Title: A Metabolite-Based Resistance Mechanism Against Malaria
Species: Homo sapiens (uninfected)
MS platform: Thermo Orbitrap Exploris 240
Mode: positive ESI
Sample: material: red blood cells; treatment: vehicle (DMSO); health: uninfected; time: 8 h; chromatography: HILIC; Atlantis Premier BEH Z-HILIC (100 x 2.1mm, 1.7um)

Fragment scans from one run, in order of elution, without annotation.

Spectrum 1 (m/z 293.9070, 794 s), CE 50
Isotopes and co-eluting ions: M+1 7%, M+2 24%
1. 51.8673 | 0.83
2. 55.4881 | 0.79
3. 59.5617 | 0.73
4. 74.7855 | 0.82
5. 92.3340 | 0.80
6. 100.2289 | 0.68
7. 102.5197 | 0.85
8. 136.5674 | 0.74
9. 196.1133 | 0.70
10. 252.8824 | 1.00
11. 270.8928 | 0.93

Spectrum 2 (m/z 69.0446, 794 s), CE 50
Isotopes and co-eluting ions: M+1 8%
1. 42.1296 | 0.10
2. 55.2275 | 0.11
3. 69.0447 | 1.00

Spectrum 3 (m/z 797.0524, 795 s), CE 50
1. 537.7142 | 1.00
2. 679.8771 | 0.82

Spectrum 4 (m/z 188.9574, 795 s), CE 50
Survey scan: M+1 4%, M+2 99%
1. 46.6094 | 0.35
2. 52.7671 | 0.31
3. 106.9048 | 1.00
4. 165.7146 | 0.35

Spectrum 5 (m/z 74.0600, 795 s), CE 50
1. 46.0651 | 1.00
2. 74.0603 | 0.08

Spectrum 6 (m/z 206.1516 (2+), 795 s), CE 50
1. 76.4828 | 0.32
2. 84.0808 | 0.38
3. 85.4908 | 0.32
4. 120.8700 | 0.37
5. 129.6890 | 0.36
6. 136.6936 | 0.34
7. 203.0972 | 0.37
8. 206.1517 | 1.00

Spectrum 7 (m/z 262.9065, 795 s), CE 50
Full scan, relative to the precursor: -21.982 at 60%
1. 67.5551 | 0.43
2. 68.9389 | 0.44
3. 94.6668 | 0.56
4. 157.9349 | 0.51
5. 164.9304 | 1.00

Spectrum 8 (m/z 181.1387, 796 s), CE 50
1. 49.3634 | 0.31
2. 61.0586 | 0.33
3. 62.6895 | 0.31
4. 74.0785 | 1.00

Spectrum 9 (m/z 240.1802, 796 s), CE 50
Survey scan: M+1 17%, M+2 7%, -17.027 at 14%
1. 57.6975 | 0.79
2. 63.5468 | 0.78
3. 66.9289 | 0.76
4. 76.8615 | 0.74
5. 95.2070 | 1.00
6. 100.6264 | 0.72
7. 112.9404 | 0.74
8. 138.3699 | 0.77
9. 140.4170 | 0.77
10. 158.3416 | 0.66

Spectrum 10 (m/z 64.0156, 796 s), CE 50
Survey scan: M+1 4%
1. 42.0026 | 1.00
2. 44.2804 | 0.91
3. 45.8033 | 0.88

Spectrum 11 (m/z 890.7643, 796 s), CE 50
1. 1578.4028 | 0.86
2. 2873.0693 | 1.00

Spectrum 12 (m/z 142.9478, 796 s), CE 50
1. 53.9329 | 0.21
2. 72.0810 | 0.35
3. 81.9688 | 0.24
4. 100.1120 | 1.00

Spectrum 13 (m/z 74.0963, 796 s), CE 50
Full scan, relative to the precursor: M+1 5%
1. 46.0651 | 0.10
2. 74.0964 | 1.00

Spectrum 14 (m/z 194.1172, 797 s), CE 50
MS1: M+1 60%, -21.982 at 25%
1. 58.0651 | 0.24
2. 107.0493 | 0.23
3. 135.0440 | 1.00
4. 194.1173 | 0.53

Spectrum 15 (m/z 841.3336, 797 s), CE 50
1. 446.4953 | 1.00
2. 492.7076 | 0.95

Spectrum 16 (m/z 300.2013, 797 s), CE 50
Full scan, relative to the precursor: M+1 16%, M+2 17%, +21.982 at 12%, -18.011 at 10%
1. 55.1006 | 0.74
2. 61.1233 | 0.77
3. 70.0825 | 0.82
4. 125.6180 | 1.00
5. 140.1439 | 0.77
6. 141.3216 | 0.84
7. 183.2467 | 0.76

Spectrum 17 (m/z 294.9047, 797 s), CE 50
1. 63.1249 | 1.00
2. 63.7679 | 0.96
3. 271.8903 | 0.96

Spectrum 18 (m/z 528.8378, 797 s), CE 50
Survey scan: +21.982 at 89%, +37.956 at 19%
1. 254.8232 | 1.00
2. 444.9550 | 0.92
3. 493.3274 | 0.91

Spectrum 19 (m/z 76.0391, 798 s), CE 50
1. 41.5360 | 0.65
2. 47.5060 | 0.65
3. 65.0870 | 0.58
4. 65.3569 | 0.59
5. 74.0841 | 0.63
6. 76.0393 | 1.00

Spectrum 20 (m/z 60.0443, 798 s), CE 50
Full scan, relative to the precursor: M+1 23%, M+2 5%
1. 40.8123 | 0.01
2. 42.0337 | 0.02
3. 42.9488 | 0.01
4. 43.0178 | 0.36
5. 60.0444 | 1.00

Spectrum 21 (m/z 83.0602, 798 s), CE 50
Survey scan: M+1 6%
1. 42.0338 | 1.00
2. 83.0603 | 0.35

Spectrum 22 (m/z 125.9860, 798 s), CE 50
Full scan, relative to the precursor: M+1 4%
1. 43.3959 | 0.26
2. 44.7609 | 0.26
3. 51.4663 | 0.28
4. 56.2493 | 0.23
5. 64.0777 | 0.22
6. 67.5911 | 0.22
7. 68.6996 | 0.23
8. 108.0445 | 1.00

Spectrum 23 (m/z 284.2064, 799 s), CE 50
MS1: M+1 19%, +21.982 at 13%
1. 55.8254 | 0.94
2. 65.8069 | 0.85
3. 144.0795 | 0.95
4. 220.6008 | 1.00

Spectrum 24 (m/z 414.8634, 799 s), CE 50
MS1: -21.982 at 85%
1. 50.6061 | 0.78
2. 80.3104 | 0.89
3. 80.4083 | 0.81
4. 133.0990 | 1.00
5. 148.2237 | 0.82
6. 256.9378 | 0.96

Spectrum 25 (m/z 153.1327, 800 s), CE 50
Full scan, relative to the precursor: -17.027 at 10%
1. 66.9533 | 0.04
2. 85.1222 | 0.05
3. 89.0975 | 1.00
4. 136.1067 | 0.20
5. 153.1356 | 0.06

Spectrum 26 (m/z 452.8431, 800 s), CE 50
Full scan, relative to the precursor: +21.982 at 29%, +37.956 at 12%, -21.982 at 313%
1. 65.0027 | 0.51
2. 88.0634 | 0.46
3. 223.8367 | 0.47
4. 256.8895 | 1.00
5. 325.2228 | 0.51

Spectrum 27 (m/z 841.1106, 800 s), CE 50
1. 424.2190 | 0.70
2. 531.9413 | 1.00
3. 670.7633 | 0.69
4. 829.9435 | 0.63

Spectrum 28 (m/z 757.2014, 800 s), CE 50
1. 84.0808 | 0.69
2. 98.3475 | 0.31
3. 110.0716 | 1.00
4. 169.4666 | 0.32

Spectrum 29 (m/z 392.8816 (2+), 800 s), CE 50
1. 117.2178 | 0.35
2. 123.9966 | 0.37
3. 130.3027 | 0.38
4. 270.0909 | 0.36
5. 271.8903 | 0.61
6. 322.2520 | 1.00
7. 499.4974 | 0.35
8. 762.9056 | 0.44

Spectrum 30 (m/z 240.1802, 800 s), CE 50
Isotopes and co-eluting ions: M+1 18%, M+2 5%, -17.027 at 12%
1. 51.8637 | 0.74
2. 53.1234 | 0.79
3. 85.4327 | 0.87
4. 97.7928 | 1.00
5. 132.2554 | 0.86
6. 179.1607 | 0.82
7. 183.7513 | 0.78
